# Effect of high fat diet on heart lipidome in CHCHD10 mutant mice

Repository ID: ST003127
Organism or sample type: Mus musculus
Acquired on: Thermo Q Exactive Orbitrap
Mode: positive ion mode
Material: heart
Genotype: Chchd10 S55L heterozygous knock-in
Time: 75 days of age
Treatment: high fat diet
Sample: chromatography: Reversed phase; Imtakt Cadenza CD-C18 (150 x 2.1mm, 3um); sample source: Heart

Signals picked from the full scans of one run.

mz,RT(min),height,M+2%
537.5221,22.17,8.4e5,-
589.5547,22.17,6.9e5,-
916.7605,22.17,4.3e5,-
598.5763,22.17,3.9e5,-
755.5881,22.17,3.3e5,-
692.6180,22.19,3.6e6,12
749.7482,22.19,2.3e6,16
938.7471,22.19,2.1e6,-
735.7324,22.19,1.6e6,15
692.6641,22.19,1.1e6,-
697.5728,22.19,8.0e5,-
365.3045,22.19,6.3e5,-
850.7104,22.19,6.1e5,-
706.6802,22.19,6.0e5,-
608.5666,22.19,5.3e5,-
890.7428,22.19,3.3e5,-
846.6927,22.21,3.7e6,19
872.7070,22.21,3.2e6,17
754.6541,22.21,2.6e6,-
654.6381,22.21,1.5e6,-
786.6360,22.21,8.0e5,-
369.3510,22.21,7.6e5,-
612.6067,22.21,6.7e5,-
760.6185,22.21,5.7e5,-
785.6249,22.21,5.3e5,-
894.6908,22.21,4.1e5,-
759.6095,22.21,4.1e5,-
684.6496,22.21,3.4e5,-
812.6500,22.21,3.3e5,-
610.6120,22.21,3.1e5,-
780.6695,22.23,3.1e6,-
723.7324,22.23,3.0e6,13
709.7169,22.23,2.1e6,16
666.6480,22.23,1.2e6,-
807.6888,22.23,1.1e6,-
680.6649,22.23,8.5e5,-
695.6988,22.23,6.8e5,-
264.2680,22.23,4.6e5,-
660.5684,22.25,1.8e6,-
580.6020,22.25,1.4e6,-
586.5914,22.25,9.6e5,-
826.7106,22.27,5.0e5,-
824.6544,22.29,3.1e6,21
843.7309,22.29,2.8e6,20
607.5663,22.29,9.1e5,-
865.7141,22.29,3.4e5,-
624.5927,22.29,3.3e5,-
694.5971,22.31,8.6e5,-
867.7056,22.31,7.4e5,-
846.6363,22.31,3.7e5,-
909.7142,22.33,3.4e6,-
773.6256,22.33,1.0e6,-
883.6983,22.33,8.2e5,-
720.6134,22.33,7.2e5,-
668.5817,22.33,3.4e5,-
981.2773,22.35,2.5e6,51
749.5475,22.35,2.0e6,-
935.7296,22.35,1.6e6,-
750.5543,22.35,1.5e6,-
893.7207,22.35,9.9e5,-
495.4042,22.35,8.5e5,-
925.6873,22.35,7.0e5,-
822.7153,22.35,6.3e5,-
947.8097,22.35,6.3e5,-
765.5222,22.35,5.0e5,-
946.8062,22.35,5.0e5,-
898.7186,22.35,3.8e5,-
973.8257,22.35,3.7e5,-
980.2771,22.37,2.4e6,-
820.7009,22.37,1.5e6,-
771.6034,22.37,6.3e5,-
1002.8682,22.37,4.1e5,-
991.8715,22.37,4.0e5,-
645.4879,22.37,3.1e5,-
680.6179,22.39,6.5e5,-
605.4774,22.39,5.9e5,-
852.7617,22.39,3.2e5,-
878.7430,22.41,5.7e6,-
597.4871,22.41,5.4e6,-
812.6962,22.41,4.7e6,-
651.6471,22.41,2.2e6,-
654.6024,22.41,1.5e6,-
887.7311,22.41,1.4e6,-
830.6615,22.41,1.3e6,-
838.7108,22.41,1.0e6,-
631.4925,22.41,9.9e5,-
674.6070,22.41,7.3e5,-
952.8142,22.41,7.2e5,-
961.7015,22.41,7.1e5,-
467.3727,22.41,5.8e5,-
954.8289,22.41,5.8e5,-
837.7335,22.41,5.2e5,-
948.8201,22.41,4.5e5,-
945.7899,22.41,4.4e5,-
1014.7860,22.41,4.0e5,-
838.6703,22.41,3.8e5,-
628.5852,22.41,3.2e5,-
974.8385,22.43,1.7e6,-
1000.8543,22.43,1.0e6,-
493.3881,22.43,6.7e5,-
949.8257,22.43,4.4e5,-
811.7202,22.43,3.8e5,-
916.7075,22.43,3.2e5,-
662.6432,22.45,2.6e6,-
988.8524,22.45,2.2e6,-
956.7888,22.45,8.8e5,-
963.8396,22.45,6.0e5,-
882.7167,22.45,5.0e5,-
1003.8714,22.45,4.2e5,-
994.8422,22.45,4.0e5,-
980.8394,22.45,3.4e5,-
776.5575,22.45,3.3e5,-
537.5356,22.45,3.2e5,-
668.6537,22.47,5.8e6,14
624.6278,22.47,5.4e6,13
613.5702,22.47,4.2e6,-
835.5979,22.47,3.9e6,25
841.6799,22.47,3.2e6,-
853.7265,22.47,2.9e6,-
614.5727,22.47,2.8e6,-
889.7685,22.47,2.7e6,-
1056.8194,22.47,1.9e6,-
644.6335,22.47,1.9e6,-
784.6994,22.47,1.8e6,-
1014.8686,22.47,1.4e6,48
856.7151,22.47,9.7e5,-
827.7105,22.47,8.5e5,-
1031.8066,22.47,8.1e5,-
726.6380,22.47,6.4e5,-
916.6762,22.47,5.1e5,-
661.9515,22.47,4.4e5,-
921.7941,22.47,4.2e5,-
698.6640,22.47,4.2e5,-
1062.7779,22.47,4.2e5,-
695.0106,22.47,3.4e5,-
706.6328,22.47,3.3e5,-
925.7860,22.47,3.3e5,-
531.4073,22.49,2.5e6,-
1170.8506,22.49,2.5e6,29
658.6101,22.49,2.5e6,-
627.5344,22.49,2.0e6,-
843.7022,22.49,1.6e6,-
796.6322,22.49,1.5e6,-
709.7172,22.49,9.8e5,-
600.6061,22.49,8.8e5,-
987.8392,22.49,3.9e5,-
646.6111,22.49,3.8e5,-
673.5176,22.49,3.4e5,-
619.5661,22.49,3.4e5,-
715.5635,22.49,3.4e5,-
840.6819,22.49,3.3e5,-
633.5305,22.49,3.2e5,-
608.6693,22.51,4.1e6,11
737.7481,22.51,3.3e6,-
723.7320,22.51,2.9e6,13
915.7833,22.51,2.0e6,-
960.8191,22.51,1.6e6,-
680.6644,22.51,1.2e6,-
910.7491,22.51,1.0e6,-
873.7517,22.51,9.6e5,-
1153.8240,22.51,7.1e5,-
732.6128,22.51,6.6e5,-
840.7241,22.51,6.4e5,-
1018.8989,22.51,5.0e5,-
920.7894,22.51,4.4e5,-
992.8829,22.51,3.9e5,-
649.5176,22.53,4.4e6,-
700.6232,22.53,1.4e6,-
1030.7995,22.53,1.2e6,-
899.7693,22.53,1.1e6,33
694.6819,22.53,1.0e6,-
1058.8154,22.53,9.4e5,-
782.5700,22.53,7.3e5,-
945.8291,22.53,7.2e5,-
944.8282,22.53,6.6e5,-
718.6344,22.53,6.2e5,-
759.5723,22.53,5.1e5,-
990.7859,22.53,5.0e5,-
1004.8836,22.53,4.9e5,-
798.6426,22.55,5.1e6,16
908.7887,22.55,4.9e6,28
708.6116,22.55,4.0e6,17
682.5973,22.55,4.0e6,20
547.4717,22.55,2.3e6,-
656.5812,22.55,1.6e6,-
858.7172,22.55,1.5e6,-
676.6221,22.55,1.1e6,-
970.8412,22.55,1.1e6,-
735.6324,22.55,7.0e5,-
919.7343,22.55,4.8e5,-
659.5939,22.57,1.8e6,-
832.7004,22.57,1.5e6,-
1054.2942,22.57,1.1e6,-
720.6868,22.57,5.4e5,-
911.7516,22.57,5.1e5,-
781.6118,22.57,5.1e5,-
872.7377,22.57,4.9e5,-
1055.2943,22.59,1.5e6,50
1006.7799,22.59,1.3e6,27
851.4806,22.60,1.4e6,-
853.4891,22.60,3.2e5,-
1187.7496,22.62,6.9e5,-
694.6331,22.64,3.9e6,15
617.5122,22.64,3.8e6,-
337.2731,22.64,3.7e6,-
833.4711,22.64,3.6e6,-
850.4979,22.64,2.3e6,-
781.4574,22.64,2.1e6,-
787.6660,22.64,1.8e6,-
813.6877,22.64,1.1e6,-
937.7658,22.64,6.6e5,-
806.5690,22.64,4.5e5,-
817.7093,22.64,4.3e5,-
634.5403,22.66,2.5e6,-
633.5804,22.66,2.4e6,-
782.6843,22.66,1.8e6,-
874.7198,22.66,1.3e6,30
1169.7388,22.66,1.2e6,31
370.4038,22.66,8.8e5,-
852.4821,22.66,8.6e5,-
784.6412,22.66,8.0e5,-
982.7838,22.66,5.8e5,-
755.6539,22.66,4.3e5,-
613.5576,22.66,3.5e5,-
659.5595,22.66,3.5e5,-
607.5643,22.68,4.2e6,-
341.3044,22.68,2.3e6,-
808.7017,22.68,2.3e6,-
369.3356,22.68,8.2e5,-
702.6368,22.68,8.0e5,-
1034.8147,22.68,7.7e5,-
936.7636,22.68,6.7e5,-
367.3201,22.68,5.4e5,-
686.6138,22.68,5.3e5,-
957.8304,22.68,4.8e5,-
1014.7865,22.68,4.7e5,-
384.3336,22.68,4.5e5,-
758.6264,22.68,3.8e5,-
713.6823,22.68,3.3e5,-
869.7214,22.70,4.4e6,-
620.7059,22.70,3.7e6,10
720.6499,22.70,1.1e6,-
759.6339,22.70,6.4e5,-
1054.8159,22.70,3.6e5,-
572.5241,22.70,3.5e5,-
912.7634,22.72,5.5e6,-
895.7371,22.72,2.9e6,-
970.8421,22.72,1.3e6,-
614.6225,22.72,1.1e6,-
583.5667,22.72,9.2e5,-
676.6568,22.72,8.6e5,-
723.7310,22.72,7.8e5,-
682.6700,22.72,7.5e5,-
639.6479,22.72,6.4e5,-
872.7731,22.72,4.8e5,-
614.4824,22.72,3.3e5,-
737.7475,22.74,2.1e6,-
751.7643,22.74,2.0e6,-
383.3301,22.74,1.5e6,-
829.7261,22.74,1.5e6,26
609.5811,22.74,1.3e6,-
565.5535,22.74,1.2e6,-
708.6966,22.74,1.1e6,-
591.5706,22.74,9.6e5,-
956.8295,22.74,7.7e5,-
1010.8130,22.74,7.2e5,-
712.6815,22.74,4.9e5,-
678.6395,22.74,4.4e5,-
742.6129,22.74,3.7e5,-
264.2679,22.74,3.3e5,-
310.3099,22.74,3.2e5,-
855.7420,22.76,5.7e6,-
881.7576,22.76,3.6e6,-
651.5347,22.76,1.9e6,-
608.6327,22.76,1.7e6,-
696.6134,22.76,1.5e6,-
722.6274,22.76,1.4e6,-
694.6810,22.76,1.4e6,-
1058.8358,22.76,1.3e6,41
734.6292,22.76,1.2e6,-
587.5041,22.76,1.0e6,-
1128.3138,22.76,9.7e5,-
792.5524,22.76,9.1e5,-
996.8568,22.76,7.8e5,-
732.6152,22.76,5.9e5,-
983.8450,22.76,5.0e5,-
982.8431,22.76,4.8e5,-
672.6262,22.76,4.7e5,-
670.5970,22.76,4.3e5,-
1042.8172,22.76,4.3e5,-
613.5178,22.76,4.1e5,-
921.7512,22.76,4.0e5,-
748.6436,22.76,4.0e5,-
1031.8225,22.76,3.7e5,-
1002.8665,22.76,3.6e5,-
917.7986,22.78,4.9e6,-
1130.3141,22.78,1.4e6,33
760.6432,22.78,1.4e6,-
1032.8204,22.78,1.3e6,-
958.8013,22.78,1.2e6,-
1129.3156,22.78,1.2e6,-
822.7164,22.78,9.7e5,-
661.6113,22.78,6.9e5,-
1016.8831,22.78,6.5e5,-
495.4043,22.78,6.4e5,-
943.8128,22.78,4.9e5,-
841.7291,22.78,3.8e5,-
626.6047,22.78,3.6e5,-
796.7008,22.80,2.9e6,14
872.7065,22.80,2.3e6,-
635.5950,22.80,7.4e5,-
840.7271,22.80,4.3e5,-
617.5850,22.80,3.9e5,-
990.7871,22.82,3.2e5,-
786.6568,22.84,1.2e6,-
1171.7524,22.84,5.3e5,-
852.5159,22.84,4.8e5,-
704.6901,22.84,4.7e5,-
1189.7613,22.84,3.8e5,-
860.7323,22.86,3.1e6,-
699.5939,22.86,1.8e6,7
835.4851,22.86,8.6e5,-
682.6339,22.86,6.6e5,-
962.7800,22.86,5.0e5,-
848.7323,22.86,4.4e5,-
708.6481,22.86,3.3e5,-
1028.8025,22.86,3.3e5,-
828.6492,22.88,3.0e6,16
834.7167,22.88,2.5e6,-
684.6127,22.88,1.9e6,-
760.5847,22.88,1.4e6,-
636.5545,22.88,1.0e6,-
794.6193,22.88,7.1e5,-
338.3409,22.88,7.0e5,-
811.6642,22.88,4.8e5,-
599.4381,22.88,4.5e5,-
734.5681,22.88,4.2e5,-
619.5234,22.88,4.2e5,-
793.6121,22.88,4.0e5,-
783.5721,22.88,3.8e5,-
368.3387,22.88,3.8e5,-
861.5015,22.88,3.5e5,-
878.7790,22.88,3.5e5,-
964.7932,22.89,4.4e5,-
726.6949,22.89,3.9e5,-
653.6624,22.91,1.9e6,-
696.6850,22.91,1.2e6,-
962.8344,22.91,9.4e5,26
892.7193,22.91,8.8e5,36
615.4978,22.91,5.7e5,-
923.7662,22.91,5.0e5,-
810.6575,22.91,5.0e5,-
661.9505,22.91,4.0e5,-
904.7931,22.91,3.7e5,-
1031.8223,22.91,3.6e5,-
1068.3475,22.93,4.4e6,100
664.6592,22.93,3.2e6,11
646.6482,22.93,2.2e6,12
782.6435,22.93,1.5e6,-
937.8235,22.93,1.3e6,-
744.5531,22.93,5.5e5,-
1035.8154,22.93,5.2e5,-
653.5475,22.93,4.3e5,-
736.6434,22.95,4.7e6,16
615.5337,22.95,1.8e6,-
1004.8033,22.95,8.3e5,-
662.9464,22.95,7.3e5,34
713.6435,22.95,6.1e5,-
900.8040,22.95,5.2e5,-
737.0572,22.95,5.0e5,-
622.6485,22.95,4.8e5,-
932.8265,22.95,4.5e5,-
848.7681,22.95,3.9e5,-
728.6530,22.95,3.8e5,-
902.8185,22.95,3.7e5,-
730.6689,22.95,3.6e5,-
584.5606,22.95,3.4e5,-
710.6286,22.97,3.1e6,-
762.6594,22.97,3.1e6,15
998.8731,22.97,1.7e6,-
810.7169,22.97,1.6e6,-
838.6922,22.97,7.4e5,-
962.8740,22.97,4.7e5,-
995.8501,22.97,4.5e5,-
839.7509,22.97,4.0e5,-
766.5782,22.97,3.2e5,-
269.2259,22.99,3.7e6,-
845.7208,22.99,2.4e6,-
958.8437,22.99,2.2e6,-
984.8586,22.99,1.4e6,-
551.5030,22.99,1.1e6,-
687.6271,22.99,8.9e5,-
939.7837,22.99,8.0e5,-
1187.7492,22.99,7.9e5,-
874.7873,22.99,7.6e5,-
969.8333,22.99,7.4e5,-
948.8552,22.99,5.4e5,-
1030.8171,22.99,5.2e5,-
704.6545,22.99,4.5e5,-
784.7005,22.99,3.5e5,-
